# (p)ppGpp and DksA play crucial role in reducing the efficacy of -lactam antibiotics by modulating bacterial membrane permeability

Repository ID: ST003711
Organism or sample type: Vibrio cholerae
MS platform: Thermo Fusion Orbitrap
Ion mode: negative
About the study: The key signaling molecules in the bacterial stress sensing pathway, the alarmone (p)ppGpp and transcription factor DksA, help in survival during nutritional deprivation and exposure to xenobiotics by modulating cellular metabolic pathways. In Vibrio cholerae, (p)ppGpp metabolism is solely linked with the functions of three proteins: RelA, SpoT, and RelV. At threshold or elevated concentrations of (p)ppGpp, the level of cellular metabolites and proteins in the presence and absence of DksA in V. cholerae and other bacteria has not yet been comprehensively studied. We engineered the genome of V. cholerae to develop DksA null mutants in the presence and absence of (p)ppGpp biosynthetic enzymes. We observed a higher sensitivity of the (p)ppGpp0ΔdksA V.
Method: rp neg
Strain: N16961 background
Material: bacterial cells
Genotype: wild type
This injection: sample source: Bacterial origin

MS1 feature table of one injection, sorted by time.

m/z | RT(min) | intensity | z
615.844 | 5.33 | 2.9e3 | -
307.896 | 5.33 | 2.7e3 | -
225.897 | 5.36 | 2.3e4 | -
392.868 | 5.36 | 4.1e3 | -
130.958 | 5.36 | 3.8e3 | -
424.818 | 5.36 | 3.2e3 | -
143.108 | 5.36 | 2.9e3 | -
310.858 | 5.36 | 2.6e3 | -
292.130 | 5.39 | 1.3e4 | -
403.556 | 5.39 | 1.2e4 | 2
177.957 | 5.39 | 1.1e4 | -
430.012 | 5.39 | 5.3e3 | -
365.849 | 5.39 | 3.4e3 | -
297.901 | 5.39 | 3.4e3 | -
210.950 | 5.42 | 8.3e3 | -
114.990 | 5.42 | 7.9e3 | -
302.991 | 5.42 | 4.2e3 | -
292.909 | 5.42 | 4.1e3 | -
365.884 | 5.42 | 3.8e3 | -
324.908 | 5.42 | 3.8e3 | -
102.028 | 5.42 | 2.6e3 | -
91.014 | 5.45 | 1.9e4 | -
223.840 | 5.45 | 4.3e3 | -
134.894 | 5.45 | 4.2e3 | -
317.892 | 5.45 | 3.8e3 | -
96.960 | 5.48 | 3.0e4 | -
227.104 | 5.48 | 1.3e4 | -
208.936 | 5.48 | 7.5e3 | -
384.042 | 5.48 | 5.9e3 | -
393.894 | 5.48 | 3.9e3 | -
102.019 | 5.51 | 2.7e4 | -
316.152 | 5.51 | 1.1e4 | -
218.982 | 5.51 | 3.4e3 | -
410.865 | 5.51 | 3.3e3 | -
155.035 | 5.51 | 3.1e3 | -
726.213 | 5.54 | 2.4e4 | -
558.055 | 5.54 | 9.7e3 | -
728.153 | 5.54 | 6.7e3 | -
248.922 | 5.54 | 4.7e3 | -
181.072 | 5.54 | 3.6e3 | -
140.035 | 5.54 | 3.1e3 | -
377.006 | 5.54 | 2.5e3 | -
112.971 | 5.54 | 2.5e3 | -
547.857 | 5.57 | 5.0e3 | -
134.988 | 5.57 | 4.6e3 | -
468.897 | 5.57 | 4.1e3 | -
110.976 | 5.57 | 4.0e3 | -
265.878 | 5.57 | 3.0e3 | -
134.047 | 5.60 | 3.3e4 | -
91.235 | 5.60 | 7.6e3 | -
367.907 | 5.60 | 4.5e3 | -
246.965 | 5.60 | 4.2e3 | -
181.977 | 5.60 | 4.1e3 | -
127.001 | 5.60 | 3.6e3 | -
141.019 | 5.60 | 3.5e3 | -
184.950 | 5.60 | 3.5e3 | -
192.933 | 5.60 | 3.4e3 | -
243.947 | 5.60 | 3.1e3 | -
227.967 | 5.60 | 2.6e3 | -
196.005 | 5.63 | 8.6e3 | -
592.837 | 5.63 | 5.1e3 | -
598.854 | 5.63 | 5.1e3 | -
95.025 | 5.63 | 3.2e3 | -
212.995 | 5.63 | 3.1e3 | -
172.007 | 5.66 | 8.8e3 | -
606.655 | 5.66 | 3.8e3 | -
96.960 | 5.69 | 2.6e4 | -
360.178 | 5.69 | 2.2e4 | -
146.961 | 5.69 | 1.6e4 | -
225.927 | 5.69 | 4.1e3 | -
168.949 | 5.69 | 3.9e3 | -
276.924 | 5.69 | 3.0e3 | -
124.040 | 5.72 | 4.4e3 | -
372.902 | 5.72 | 3.9e3 | -
412.899 | 5.72 | 3.6e3 | -
179.056 | 5.72 | 3.1e3 | -
193.952 | 5.72 | 2.6e3 | -
158.082 | 5.75 | 1.6e4 | -
91.014 | 5.75 | 1.6e4 | -
163.040 | 5.75 | 5.7e3 | -
151.040 | 5.75 | 5.5e3 | -
238.937 | 5.75 | 3.9e3 | -
174.828 | 5.75 | 3.7e3 | -
298.888 | 5.75 | 3.6e3 | -
200.998 | 5.75 | 3.4e3 | -
410.865 | 5.75 | 3.4e3 | -
154.933 | 5.75 | 3.3e3 | -
307.896 | 5.75 | 3.1e3 | -
90.995 | 5.78 | 1.2e4 | -
790.066 | 5.78 | 1.2e4 | -
159.103 | 5.78 | 6.1e3 | -
394.530 | 5.78 | 5.2e3 | -
599.871 | 5.78 | 4.3e3 | -
219.863 | 5.78 | 4.3e3 | -
304.909 | 5.78 | 3.7e3 | -
298.177 | 5.81 | 1.1e4 | -
91.235 | 5.81 | 9.0e3 | -
197.852 | 5.81 | 4.7e3 | -
73.029 | 5.81 | 4.6e3 | -
150.947 | 5.81 | 4.4e3 | -
